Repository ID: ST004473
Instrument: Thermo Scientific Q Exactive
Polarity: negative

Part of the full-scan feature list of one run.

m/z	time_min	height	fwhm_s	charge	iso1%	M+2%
205.036	4.04	2.7e5	5	-	-	-
329.198	4.04	2.6e5	5	-	-	-
209.155	4.04	2.6e5	4	-	-	-
158.055	4.04	2.6e5	4	-	-	-
864.532	4.04	2.5e5	6	1	56	-
153.056	4.04	2.4e5	5	-	-	-
197.118	4.04	2.4e5	3	-	-	-
193.051	4.04	2.4e5	5	-	-	-
141.092	4.04	2.4e5	4	-	-	-
83.050	4.04	2.3e5	39	-	-	-
263.142	4.04	2.3e5	3	-	-	-
373.187	4.04	2.1e5	4	-	-	-
211.038	4.04	2.1e5	10	-	-	-
369.193	4.04	2.1e5	4	-	-	-
367.117	4.04	2.1e5	5	-	-	-
303.145	4.04	2.1e5	7	-	-	-
277.109	4.04	2.0e5	3	-	-	-
231.124	4.04	1.9e5	7	-	-	-
377.173	4.04	1.9e5	3	-	-	-
111.045	4.04	1.9e5	7	-	-	-
187.098	4.04	1.6e6	4	1	10	-
199.134	4.04	1.6e6	3	1	12	-
257.140	4.04	1.5e6	4	1	12	-
255.160	4.04	1.3e6	4	1	12	-
271.119	4.04	1.3e6	4	1	17	-
231.088	4.04	1.3e6	6	-	-	-
864.577	4.04	1.1e6	5	-	-	-
227.093	4.04	1.1e6	5	-	-	-
283.155	4.04	1.0e6	3	1	16	-
227.129	4.04	9.7e5	4	-	-	-
299.150	4.04	9.7e5	4	1	16	-
762.509	4.04	9.5e5	5	1	46	-
185.082	4.04	9.3e5	5	-	-	-
239.129	4.04	9.3e5	4	-	-	-
233.103	4.04	9.1e5	5	-	-	-
868.608	4.04	8.2e5	5	1	54	-
335.163	4.04	7.4e5	4	-	-	-
187.061	4.04	7.4e5	8	-	-	-
255.124	4.04	7.2e5	4	-	-	-
507.273	4.04	7.0e5	5	1	27	-
271.155	4.04	6.8e5	4	-	-	-
211.134	4.04	6.8e5	4	-	-	-
185.046	4.04	6.3e5	8	-	-	-
285.171	4.04	6.3e5	4	-	-	-
315.146	4.04	6.2e5	5	-	-	-
201.113	4.04	6.2e5	4	-	-	-
243.088	4.04	6.2e5	8	-	-	-
229.072	4.04	6.2e5	7	-	-	-
297.171	4.04	5.9e5	4	-	-	-
311.127	4.04	5.7e5	5	-	-	-
313.203	4.04	5.6e5	4	-	-	-
297.135	4.04	5.1e5	5	-	-	-
379.153	4.04	5.1e5	4	-	-	-
295.096	4.04	5.0e5	4	-	-	-
229.181	4.04	4.9e5	3	-	-	-
269.140	4.04	4.6e5	4	-	-	-
287.187	4.04	4.6e5	4	-	-	-
271.192	4.04	4.6e5	3	-	-	-
99.045	4.04	4.4e5	7	-	-	-
307.096	4.04	4.3e5	5	-	-	-
329.161	4.04	4.2e5	5	-	-	-
189.041	4.04	4.2e5	17	-	-	-
285.098	4.04	4.1e5	7	-	-	-
327.146	4.04	4.0e5	4	-	-	-
153.092	4.04	4.0e5	5	-	-	-
395.148	4.04	3.9e5	4	-	-	-
383.317	4.04	3.7e5	4	-	-	-
357.193	4.04	3.5e5	4	-	-	-
238.068	4.04	3.4e5	4	-	-	-
351.122	4.04	3.4e5	4	-	-	-
411.348	4.04	3.3e5	3	-	-	-
311.151	4.04	3.2e5	4	-	-	-
301.166	4.04	3.2e5	6	-	-	-
281.140	4.04	3.2e5	4	-	-	-
325.167	4.04	3.1e5	4	-	-	-
339.086	4.04	3.0e5	5	-	-	-
327.182	4.04	3.0e5	5	-	-	-
349.179	4.04	2.8e5	3	-	-	-
369.169	4.04	2.8e5	4	-	-	-
225.114	4.04	2.8e5	5	-	-	-
868.563	4.04	2.8e5	8	1	59	58
313.239	4.04	2.7e5	4	-	-	-
892.607	4.04	2.6e5	4	1	57	-
267.124	4.04	2.6e5	4	-	-	-
289.093	4.04	2.5e5	9	-	-	-
355.213	4.04	2.4e5	4	-	-	-
299.127	4.04	2.4e5	4	-	-	-
281.080	4.04	2.4e5	6	-	-	-
847.564	4.04	2.4e5	6	-	-	-
245.140	4.04	2.4e5	4	-	-	-
349.106	4.04	2.3e5	4	-	-	-
225.150	4.04	2.2e5	3	-	-	-
251.124	4.04	2.2e5	3	-	-	-
317.161	4.04	2.1e5	4	-	-	-
513.272	4.04	2.1e5	5	-	-	-
393.169	4.04	2.1e5	4	-	-	-
311.114	4.04	2.1e5	6	-	-	-
401.183	4.04	2.0e5	5	-	-	-
385.296	4.04	2.0e5	4	-	-	-
85.030	4.04	1.9e5	20	-	-	-
